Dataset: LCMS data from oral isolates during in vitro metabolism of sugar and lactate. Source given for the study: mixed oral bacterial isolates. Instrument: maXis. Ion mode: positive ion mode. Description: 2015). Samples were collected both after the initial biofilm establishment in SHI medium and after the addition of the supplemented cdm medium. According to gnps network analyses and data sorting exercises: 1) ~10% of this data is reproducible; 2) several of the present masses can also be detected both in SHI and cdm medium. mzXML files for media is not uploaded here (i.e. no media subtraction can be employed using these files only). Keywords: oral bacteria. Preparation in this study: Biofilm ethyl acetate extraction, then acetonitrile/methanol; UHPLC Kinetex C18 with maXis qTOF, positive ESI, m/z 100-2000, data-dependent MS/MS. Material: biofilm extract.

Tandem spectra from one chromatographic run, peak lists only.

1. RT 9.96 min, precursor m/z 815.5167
m/e,relative abundance
133.0966,72
184.0770,55
339.2068,65
369.3506,48
479.8804,52
522.1101,64
616.1703,57
665.1815,66
669.4434,57
669.8193,50
697.9215,56
711.7059,48
713.6876,50
714.7886,52
734.2441,48
811.5460,52
813.9543,67
815.5107,999

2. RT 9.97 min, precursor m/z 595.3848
m/e,relative abundance
121.0615,87
169.0908,87
199.0953,106
215.0933,97
248.9500,79
268.8839,78
284.9844,95
288.2357,86
319.2273,111
361.2375,108
379.9202,84
460.1808,79
465.1120,92
465.9794,100
484.8501,86
543.7604,90
544.5775,94
595.3799,999

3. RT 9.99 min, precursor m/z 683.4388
m/e,relative abundance
155.0678,24
174.0962,27
185.0759,31
214.1196,24
216.1015,27
243.1261,27
271.1585,40
282.9087,27
315.1784,27
327.0104,23
331.1948,31
337.2123,30
359.2169,23
361.1885,27
507.3313,29
644.0205,45
678.7341,27
683.4343,999

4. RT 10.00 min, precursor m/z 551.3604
m/e,relative abundance
127.0415,960
171.0634,752
201.9332,623
250.1841,610
258.9684,623
299.2043,610
325.2134,571
329.8705,727
342.2045,597
358.9416,778
396.3675,778
404.3714,727
422.8139,584
434.9514,713
471.3868,713
507.9949,636
508.0443,999
547.3167,610

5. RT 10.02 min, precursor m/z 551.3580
m/e,relative abundance
153.1483,70
172.0672,70
182.9881,67
184.0800,85
218.0869,84
232.9352,73
243.1407,77
247.1324,75
252.1663,68
287.1424,63
327.2283,153
339.9150,67
354.1656,72
359.1342,70
479.2578,63
533.3282,66
548.8173,83
551.3558,999

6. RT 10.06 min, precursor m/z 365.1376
m/e,relative abundance
107.0839,85
119.0858,88
135.0786,92
141.8863,90
238.1334,90
241.1958,108
244.0135,85
264.2927,96
305.2480,92
326.2142,102
327.2305,999
331.2590,101
341.2370,95
346.1588,96
348.2391,96
349.2617,113
351.2165,99
365.1343,491

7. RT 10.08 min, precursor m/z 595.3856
m/e,relative abundance
138.0860,11
139.0699,10
165.0499,10
171.0609,17
184.1069,17
200.0964,10
229.1177,11
260.9804,11
293.2037,10
304.1439,10
327.2266,10
347.1630,18
469.2309,12
509.2659,32
510.2721,26
535.2739,12
593.6675,10
595.3798,999

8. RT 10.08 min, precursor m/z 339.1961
m/e,relative abundance
115.9425,63
179.1425,81
193.1646,69
206.9299,95
211.1018,60
213.1191,77
222.9571,103
276.8693,64
283.1733,80
287.2266,63
289.0068,84
301.1353,63
329.8887,75
337.0972,91
337.1795,83
337.2572,69
337.3044,63
339.1927,999

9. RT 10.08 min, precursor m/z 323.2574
m/e,relative abundance
105.0670,128
140.0786,158
145.1003,131
149.1330,144
162.8990,137
168.1529,137
172.9872,121
182.9934,156
183.1118,119
207.1303,121
230.0133,128
257.2214,128
276.2338,131
303.2310,160
303.2455,124
305.2514,119
321.2527,137
323.2557,999

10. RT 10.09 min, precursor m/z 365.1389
m/e,relative abundance
147.1133,97
195.1696,102
233.8898,125
300.8488,99
316.1403,99
322.2880,111
322.6883,115
325.2097,107
327.2284,525
331.2590,122
335.8944,132
337.1869,104
342.2488,99
342.6834,97
349.2734,169
350.2750,255
358.2295,97
365.1354,999

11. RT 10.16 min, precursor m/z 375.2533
m/e,relative abundance
160.0766,108
192.9406,112
193.1618,168
227.0528,104
244.9066,124
288.9323,100
290.9283,104
290.9588,108
309.1133,106
310.9916,100
329.2347,100
331.0826,124
331.2209,112
342.1898,164
345.1561,98
347.6600,136
360.3117,126
375.2492,999

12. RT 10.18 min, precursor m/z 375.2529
m/e,relative abundance
135.0046,73
157.9109,94
201.9276,85
209.0566,87
265.2512,97
291.2270,76
299.1527,85
314.2358,92
324.2273,87
327.1508,82
327.2372,84
332.9464,92
338.1339,95
340.8952,78
351.0189,84
356.1457,75
371.2120,125
375.2499,999

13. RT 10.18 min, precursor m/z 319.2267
m/e,relative abundance
133.0968,646
135.1180,828
168.0032,889
184.0691,694
187.1464,670
192.9268,974
201.1591,694
203.1937,743
217.1619,646
224.9585,609
226.9478,609
247.9401,889
255.1300,730
275.2522,609
285.2232,767
296.0799,889
299.2009,852
303.2281,999

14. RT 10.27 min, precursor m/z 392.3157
m/e,relative abundance
99.0659,107
107.9630,111
149.0240,208
208.9818,120
228.0826,112
261.1154,128
275.9824,109
281.6950,132
318.2137,122
325.2063,105
327.2213,128
337.0735,109
349.0121,109
358.0093,114
361.2983,107
369.1215,120
371.2530,130
392.3142,999

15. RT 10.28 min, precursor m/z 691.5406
m/e,relative abundance
184.0734,999
252.9635,122
326.2120,122
327.2308,150
365.1290,120
392.3110,143
398.0493,182
419.0413,158
475.0798,111
497.1936,113
575.8711,122
603.8202,120
633.1884,113
640.7728,109
643.1074,118
651.4160,141
688.3182,118
691.5364,789

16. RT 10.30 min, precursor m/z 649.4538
m/e,relative abundance
131.0589,100
316.9758,125
325.1955,100
325.2206,136
328.2305,109
328.9964,105
344.2305,114
345.2376,114
375.2451,94
403.9953,98
498.1392,103
510.3661,94
561.6187,94
595.2443,96
602.8478,105
614.6617,111
634.0149,96
649.4452,999

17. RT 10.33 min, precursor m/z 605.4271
m/e,relative abundance
181.0948,79
239.1263,66
272.1769,55
285.1155,61
319.2332,58
327.2326,138
337.2122,65
342.8084,59
384.7691,61
481.7788,63
493.9991,87
515.8250,58
532.9876,66
533.0749,61
543.5517,83
567.8375,60
590.3792,59
605.4221,999

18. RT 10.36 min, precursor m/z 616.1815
m/e,relative abundance
142.0167,89
204.0087,86
303.2422,78
309.1763,100
327.2244,78
364.0879,92
385.1700,86
465.1468,84
486.8552,78
498.1508,101
539.9852,78
547.9455,88
557.1601,506
558.1699,497
559.1747,120
566.2455,77
582.4518,92
616.1761,999

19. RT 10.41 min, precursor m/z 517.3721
m/e,relative abundance
180.9958,72
189.1583,86
215.0584,75
241.9196,78
294.0528,74
311.2970,83
323.1919,99
327.2284,74
341.2149,86
365.1404,83
365.7492,113
454.1558,88
472.2688,102
497.8418,94
506.3502,80
506.6189,94
515.3282,78
517.3699,999

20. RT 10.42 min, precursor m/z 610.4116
m/e,relative abundance
135.0023,273
198.0410,257
279.0624,288
302.1445,329
313.2101,402
315.1750,263
317.1495,263
327.2284,999
424.8380,247
456.8487,299
469.3955,546
522.8687,252
543.7979,304
549.1714,314
588.5676,350
600.8510,345
608.3527,288
610.4103,628

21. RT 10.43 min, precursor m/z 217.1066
m/e,relative abundance
101.9489,98
116.0047,76
127.0752,136
128.9870,70
134.0882,46
135.1041,58
146.0603,103
147.9908,100
154.9762,81
158.9781,124
174.9875,91
203.8722,58
217.1069,999

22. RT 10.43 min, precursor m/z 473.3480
m/e,relative abundance
96.0584,114
173.0737,84
217.1912,114
225.1525,76
247.0196,78
295.6794,118
313.2593,81
327.2323,184
355.2073,73
373.2278,75
375.9355,92
413.3491,78
433.1726,79
439.3223,76
443.1035,91
470.7993,78
471.1794,89
473.3435,999

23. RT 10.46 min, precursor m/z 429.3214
m/e,relative abundance
121.1009,93
137.0518,76
226.9508,139
228.1456,87
243.1034,76
288.9254,95
305.1117,86
327.2335,72
336.2043,84
359.2093,114
369.2962,77
372.6704,77
383.3378,72
388.1964,76
389.2087,70
390.2813,79
407.2112,132
429.3172,999

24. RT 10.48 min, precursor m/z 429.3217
m/e,relative abundance
103.0429,123
138.9502,132
142.0237,127
233.9901,105
264.9465,102
294.2574,100
311.2928,199
312.2979,121
327.2371,109
348.3616,117
386.1908,111
389.2636,123
395.2350,104
407.2026,270
427.1463,140
427.2656,117
427.7635,104
429.3193,999

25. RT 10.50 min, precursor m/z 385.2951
m/e,relative abundance
173.0736,66
177.1662,81
179.1398,76
260.1644,84
278.1721,89
287.8914,72
307.1953,72
323.2104,64
324.2094,66
326.2084,73
327.2264,308
328.2424,66
329.2440,77
343.2180,86
346.2440,103
351.0338,99
351.1830,66
385.2902,999

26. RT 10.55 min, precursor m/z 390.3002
m/e,relative abundance
136.9307,94
136.9773,87
149.0193,91
158.0109,98
168.0006,94
179.9611,85
180.9556,104
231.1615,85
297.0840,83
306.0939,94
311.9503,86
316.9439,87
330.9894,89
349.0149,98
360.8671,106
371.2503,115
380.2738,110
390.2945,999

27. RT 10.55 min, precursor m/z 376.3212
m/e,relative abundance
182.0896,49
226.9538,58
243.1810,71
246.1633,55
269.9456,47
271.2387,54
299.2043,45
307.8688,51
314.2495,60
327.8386,52
331.2019,44
332.1407,57
333.2224,63
353.8770,46
355.2260,57
359.2357,44
365.2886,61
376.3174,999

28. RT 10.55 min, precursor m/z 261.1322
m/e,relative abundance
116.9325,87
154.0188,106
156.0035,113
179.0519,116
187.1436,109
212.9244,101
229.0754,78
235.1362,73
237.9460,151
239.1786,73
245.1931,102
254.1486,76
258.2834,80
259.2838,73
261.1298,999

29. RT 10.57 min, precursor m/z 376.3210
m/e,relative abundance
131.0816,51
197.0898,59
217.1941,40
220.9853,54
247.9306,43
256.1800,43
282.1527,40
283.8769,45
285.0752,44
299.0425,47
311.9785,46
327.0823,60
327.1507,41
345.7145,56
349.0454,49
365.2734,48
374.2396,41
376.3167,999

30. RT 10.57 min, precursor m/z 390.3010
m/e,relative abundance
99.9931,51
187.1491,52
220.8936,76
229.1598,56
234.9226,55
244.1378,77
250.9827,55
253.1502,57
293.9469,59
303.2282,54
307.2196,57
314.2110,63
330.9159,59
341.9578,52
349.0031,82
370.2540,54
370.7558,83
390.2977,999

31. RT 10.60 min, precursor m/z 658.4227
m/e,relative abundance
125.0952,147
291.2610,144
327.2236,351
349.1756,170
356.2282,147
371.2311,150
376.3135,207
439.1034,184
464.9964,164
525.4930,170
530.0651,167
567.5105,164
611.7294,161
614.2029,215
616.1807,507
617.1660,184
618.1773,156
658.4143,999

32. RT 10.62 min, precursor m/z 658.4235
m/e,relative abundance
107.9671,154
295.1115,157
299.2043,184
309.2041,144
327.2315,225
523.8928,181
557.1636,217
573.0328,146
600.2606,263
600.9044,146
601.0947,173
604.6472,149
614.1727,257
616.1719,682
617.1804,284
618.1700,219
638.1656,168
658.4210,999

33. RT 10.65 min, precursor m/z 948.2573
m/e,relative abundance
123.9360,89
325.2123,612
326.2147,323
327.2291,999
327.7737,107
328.2309,587
329.2431,197
384.8667,81
408.9022,98
468.8064,80
474.4509,85
644.0103,309
816.5260,90
833.8766,83
852.1996,92
855.2990,119
909.0593,80
925.9925,83

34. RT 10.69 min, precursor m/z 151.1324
m/e,relative abundance
107.0744,21
108.0800,14
117.0691,13
118.0634,10
120.0803,153
121.0845,10
122.0962,21
128.0192,16
132.0845,18
134.0968,322
135.1041,999
136.1067,155
151.1306,217

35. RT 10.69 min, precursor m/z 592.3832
m/e,relative abundance
184.0745,164
188.1060,148
256.7697,138
265.0762,174
284.8267,148
293.2172,146
312.1684,130
327.2300,240
388.8987,138
414.8029,153
443.2418,143
446.7767,135
453.8801,130
540.3644,151
551.1645,148
554.1072,174
570.6439,179
592.3834,999

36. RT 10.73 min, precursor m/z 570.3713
m/e,relative abundance
218.9427,214
222.9243,204
268.9982,177
304.0847,144
327.2263,374
354.3413,167
393.8514,184
404.9558,227
417.8894,140
442.9442,214
479.4534,184
503.8452,140
517.3177,160
523.1050,147
548.0989,164
553.4935,164
561.9439,144
570.3646,999

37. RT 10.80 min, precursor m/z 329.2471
m/e,relative abundance
118.0846,49
171.1156,68
172.9532,49
186.0265,74
200.8770,51
205.0989,46
214.9184,50
267.2647,47
269.2269,48
284.9377,55
286.3153,162
288.3103,50
292.9652,60
305.9201,58
327.1653,83
327.2280,374
327.3741,54
329.2440,999

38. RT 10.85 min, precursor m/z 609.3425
m/e,relative abundance
168.0522,121
284.9073,144
306.8884,95
315.2279,110
319.3008,106
320.2261,116
324.1376,95
328.1774,125
329.2488,108
338.1631,174
342.1603,131
409.1960,106
450.6888,106
458.2662,104
465.4042,112
469.4099,102
522.8913,93
609.3411,999

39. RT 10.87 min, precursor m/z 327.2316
m/e,relative abundance
146.1132,102
208.9645,96
226.9118,178
260.0905,148
261.1218,90
262.1519,112
263.1162,124
275.9525,120
285.2789,184
286.3112,110
286.9971,92
287.3156,358
295.9497,142
302.9648,118
303.2801,88
313.0972,104
325.2128,110
327.2288,999

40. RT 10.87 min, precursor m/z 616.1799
m/e,relative abundance
144.0397,102
215.9874,96
227.0257,91
256.9099,86
326.8556,94
400.8692,112
407.1173,91
498.1614,117
511.8957,88
532.7993,97
541.6742,89
555.1750,88
557.1602,310
558.1612,167
560.1762,89
613.3990,117
614.1848,107
616.1747,999

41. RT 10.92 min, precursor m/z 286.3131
m/e,relative abundance
105.0695,45
107.0818,39
113.9071,35
137.0914,40
146.1084,38
159.1186,37
161.1308,35
163.1505,44
167.0012,38
173.1495,33
187.1466,35
219.8920,42
227.1757,37
236.8973,41
257.2227,37
269.2252,66
282.9187,45
286.3101,999

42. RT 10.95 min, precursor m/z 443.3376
m/e,relative abundance
130.1582,127
184.9447,129
205.9034,166
245.9573,124
257.0569,148
263.8691,137
287.2333,150
296.1211,150
301.9647,113
321.0708,161
329.2420,148
385.2731,108
387.2248,113
400.0251,150
402.1136,129
420.2358,145
422.2863,121
443.3336,999

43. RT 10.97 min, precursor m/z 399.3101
m/e,relative abundance
117.9592,111
135.1136,109
137.0450,124
177.0895,111
184.0746,130
229.9168,126
254.9427,116
346.9889,116
350.9856,141
351.6719,122
359.2187,114
366.9912,122
368.9890,278
369.0338,128
370.7523,137
376.0632,111
378.0048,229
399.3100,999

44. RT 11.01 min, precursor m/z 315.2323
m/e,relative abundance
143.0051,60
143.0836,79
158.9957,77
204.1509,67
211.0700,54
219.1785,95
221.9272,72
229.0695,64
246.9227,70
248.0968,86
267.0272,102
268.3101,83
271.2028,61
291.9102,67
296.2273,58
305.7043,78
313.2245,65
315.2284,999

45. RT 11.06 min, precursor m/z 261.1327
m/e,relative abundance
82.0656,41
129.0685,70
160.9895,116
163.1506,70
168.8582,66
178.9589,124
188.1061,75
193.1730,90
203.1059,120
209.0913,159
209.9440,64
219.1256,129
222.1823,100
237.9156,84
243.2123,73
259.2858,113
261.1321,999

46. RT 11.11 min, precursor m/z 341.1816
m/e,relative abundance
105.0364,132
151.0033,93
179.0040,100
184.0691,113
192.9296,97
221.0475,121
223.2216,98
227.1038,97
228.0255,104
237.0689,169
243.0849,127
271.0389,91
273.1728,116
278.0759,120
278.9660,88
321.1884,111
339.2364,146
341.1792,999

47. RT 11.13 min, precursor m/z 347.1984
m/e,relative abundance
139.9140,86
178.9774,100
188.0405,75
207.0300,82
231.0255,80
233.0660,82
255.0950,98
257.0121,77
257.2004,102
283.1934,80
301.2527,80
314.7158,88
341.1878,73
342.1677,79
345.1740,73
345.2115,77
345.2426,100
347.1948,999

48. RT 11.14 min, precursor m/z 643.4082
m/e,relative abundance
145.0686,89
155.1075,106
222.1199,124
251.0900,100
323.1638,108
325.1940,106
337.0990,95
341.1771,999
342.1822,191
359.1927,117
373.2970,102
374.2281,113
374.2859,89
389.0911,124
452.1012,98
468.3801,97
518.6722,109
625.4218,89

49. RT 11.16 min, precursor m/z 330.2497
m/e,relative abundance
158.9656,558
159.1112,509
175.1140,558
179.8998,490
181.1485,686
191.1755,509
203.1767,450
207.0988,519
233.1508,490
279.2354,597
285.8959,480
303.2283,509
312.1685,587
317.1701,549
317.7559,587
321.8915,480
328.1848,509
328.2347,999

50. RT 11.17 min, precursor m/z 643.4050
m/e,relative abundance
164.0083,514
179.1212,544
184.0718,663
209.1516,594
240.1184,860
312.1263,524
329.2420,860
338.1852,732
341.1783,880
343.2252,752
356.2434,564
363.2150,514
516.7072,643
599.3593,574
624.1569,752
625.0720,534
640.3952,574
641.4030,999

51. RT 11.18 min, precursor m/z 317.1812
m/e,relative abundance
168.1039,65
173.0475,62
177.1027,64
183.0369,65
199.0705,60
208.0795,69
219.8921,69
223.1652,67
227.1752,72
230.8864,66
261.1123,74
279.2260,59
280.1074,59
283.1298,70
287.1322,59
299.2010,67
309.1798,73
317.1787,999

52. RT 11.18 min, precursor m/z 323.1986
m/e,relative abundance
129.0684,70
147.0844,64
189.0407,74
200.0992,53
227.1305,54
234.1974,108
264.9662,69
280.2339,61
280.7172,56
282.9022,73
285.2758,74
287.2266,53
301.1319,54
309.2743,65
317.1851,56
321.1672,74
321.2423,118
323.1967,999

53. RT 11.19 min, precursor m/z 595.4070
m/e,relative abundance
161.9631,71
189.9393,61
227.1009,67
243.2091,67
262.1327,75
301.2013,122
317.1791,999
317.2608,78
318.1858,353
319.1683,70
319.2065,64
320.1444,68
320.2156,91
325.2064,68
329.8887,77
334.0587,70
335.1903,962
336.1900,279

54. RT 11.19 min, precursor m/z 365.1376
m/e,relative abundance
99.9852,112
159.0936,96
165.0115,107
283.2202,105
317.1774,999
318.1825,443
323.2011,132
325.2129,97
327.2290,104
331.2637,104
335.1892,590
336.1942,214
343.2252,99
344.1882,99
348.2987,100
358.9380,104
363.2531,172
365.1351,524

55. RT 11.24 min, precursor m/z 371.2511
m/e,relative abundance
115.0507,358
134.9993,469
170.0810,469
184.0692,370
256.8272,358
283.1399,339
287.2705,574
294.3225,358
307.1989,413
312.9347,364
328.1668,389
338.9983,351
347.2521,395
356.1608,370
358.0902,401
360.0285,462
362.7563,389
371.2515,999

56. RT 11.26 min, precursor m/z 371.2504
m/e,relative abundance
134.9999,475
162.9466,803
184.0734,565
216.9832,467
222.0281,524
240.9303,483
265.2773,483
269.0997,459
326.1849,827
328.9930,532
329.1735,516
329.2455,598
331.2494,459
337.6659,573
349.0039,999
350.1248,516
369.0796,581
369.3495,459

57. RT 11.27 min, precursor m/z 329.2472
m/e,relative abundance
109.0992,102
115.9619,60
157.1068,91
189.1694,120
228.8648,62
267.2680,79
269.2335,66
270.2271,57
271.1242,84
286.3112,203
288.8445,39
306.1638,41
310.2236,65
313.1398,97
327.2316,284
327.2734,83
329.2447,999

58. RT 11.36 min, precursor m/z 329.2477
m/e,relative abundance
130.0879,125
131.1615,95
183.1226,129
206.8898,84
223.1652,77
262.9259,84
264.9013,82
271.8121,88
278.1688,106
278.9461,134
286.3147,132
288.0129,100
303.1798,86
310.2410,95
314.2076,81
319.9236,104
327.2216,292
329.2438,999

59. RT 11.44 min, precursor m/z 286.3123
m/e,relative abundance
135.0810,52
135.1184,56
143.0836,52
147.1134,78
149.1358,55
161.1056,74
163.1125,56
183.0311,55
188.1334,54
213.1681,53
215.1870,53
224.9198,54
234.1578,54
243.2185,58
262.0716,62
270.2271,86
273.1532,63
286.3094,999

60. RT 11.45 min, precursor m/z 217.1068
m/e,relative abundance
122.0182,97
144.0637,108
155.0878,103
164.0874,114
173.0944,131
174.9789,141
182.1061,86
183.0473,124
188.9149,84
193.1011,114
196.9727,91
199.0646,105
202.9556,86
203.1144,101
205.0020,103
205.1132,118
214.1169,127
217.1041,999

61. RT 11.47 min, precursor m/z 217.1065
m/e,relative abundance
130.9633,110
155.0035,126
173.1103,114
176.9676,79
189.1037,85
195.1224,65
197.1319,75
215.1315,124
217.1041,999

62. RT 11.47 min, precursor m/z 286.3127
m/e,relative abundance
117.0703,63
139.1122,51
160.0288,52
161.1309,69
163.0743,54
171.1106,45
181.8886,55
183.1200,69
204.8880,63
210.1862,47
219.9807,49
227.1789,45
238.9173,61
261.9266,59
269.2241,48
270.1911,45
284.3277,56
286.3106,999

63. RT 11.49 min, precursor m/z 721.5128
m/e,relative abundance
146.9927,117
184.0733,318
333.2719,134
361.1282,117
377.3223,124
394.8595,148
405.7695,131
495.8280,177
507.2823,115
543.4547,115
577.5342,210
601.3343,117
614.6522,122
698.1642,127
701.3597,131
717.5809,177
718.5828,151
721.5058,999

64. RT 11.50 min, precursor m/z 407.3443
m/e,relative abundance
135.0001,90
145.0399,86
182.0875,74
223.0898,68
285.1191,101
308.8300,69
315.2316,93
323.0030,83
323.8512,71
346.0108,78
365.2471,99
377.1561,69
384.2699,113
386.9782,68
388.7811,69
391.2848,76
405.2045,72
407.3419,999

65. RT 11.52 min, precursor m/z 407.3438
m/e,relative abundance
182.0872,142
184.0766,69
196.0965,102
222.0250,100
263.1067,84
277.2023,94
290.7993,61
297.2214,64
326.1617,78
331.2238,66
341.2269,55
346.1589,88
368.1586,82
384.7651,87
387.2639,102
391.2060,93
395.6943,72
407.3417,999

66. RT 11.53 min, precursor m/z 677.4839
m/e,relative abundance
165.0856,79
184.0759,132
206.1548,88
373.2087,72
373.2782,94
374.2974,82
375.2260,88
389.1696,69
426.3243,80
428.8263,99
465.8210,72
579.5161,69
615.0320,69
618.1441,79
631.4320,83
637.3820,91
655.1956,72
677.4801,999

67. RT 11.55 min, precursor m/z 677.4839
m/e,relative abundance
184.0755,370
185.0942,138
240.1061,141
287.2266,203
344.2620,136
365.1216,124
382.2867,193
392.3169,124
403.7956,150
558.1907,138
604.1975,126
614.7805,143
616.1713,238
619.2245,134
658.4702,141
673.0947,153
675.4150,155
677.4749,999

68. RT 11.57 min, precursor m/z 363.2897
m/e,relative abundance
79.9288,72
141.8911,74
161.1284,65
184.0773,62
247.9308,78
265.1347,89
277.1840,62
285.2233,69
294.9443,68
311.1953,65
314.9102,74
315.2175,68
325.2029,68
341.0166,62
342.2342,72
355.2000,65
361.3552,71
363.2856,999

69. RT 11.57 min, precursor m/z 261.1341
m/e,relative abundance
158.9280,86
161.1309,65
176.9359,59
180.9665,84
203.1399,165
217.1943,72
222.1793,92
223.0820,51
225.8909,75
241.1125,77
241.1620,102
245.2307,54
255.9223,60
257.1495,71
259.0868,75
259.2056,89
259.2778,99
261.1310,999

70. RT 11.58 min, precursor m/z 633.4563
m/e,relative abundance
196.0715,75
202.0946,74
224.1325,69
301.1399,61
301.1734,66
302.1447,62
315.1822,69
343.2179,64
365.1444,59
454.1518,65
503.1580,62
561.2465,67
574.8450,60
596.0412,73
608.2941,65
623.6649,64
631.4572,69
633.4481,999

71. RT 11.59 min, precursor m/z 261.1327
m/e,relative abundance
119.0880,49
142.9813,48
147.0771,80
197.9178,48
198.9130,62
203.1342,108
205.1930,69
208.0192,66
208.8755,56
217.1210,57
220.1165,80
222.1929,90
230.8920,57
250.1197,104
259.1640,77
259.2777,153
261.1303,999

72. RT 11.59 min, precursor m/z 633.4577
m/e,relative abundance
245.2182,106
270.8523,94
282.1195,72
287.1727,76
301.2148,88
302.1758,82
319.9878,70
327.2410,79
349.2056,70
354.2591,78
363.2796,79
490.3923,93
492.4084,70
495.3983,97
573.6623,94
577.0707,102
630.4224,81
633.4524,999

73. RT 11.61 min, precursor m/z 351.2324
m/e,relative abundance
136.9308,130
158.9280,116
159.1137,116
165.0550,137
184.0696,118
225.1616,139
237.1814,137
260.0746,137
310.2159,118
311.2444,177
321.0245,126
325.8742,128
331.3072,137
335.2925,202
340.9283,128
349.1858,221
349.2129,156
351.2292,999

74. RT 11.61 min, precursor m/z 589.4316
m/e,relative abundance
105.0711,60
184.0718,65
226.0853,69
264.2668,74
276.1147,84
356.9086,76
361.2757,55
363.2339,60
373.8818,68
375.2915,62
390.2579,56
439.8379,94
449.0639,70
481.6700,60
500.1402,101
557.1472,69
586.0282,76
589.4286,999
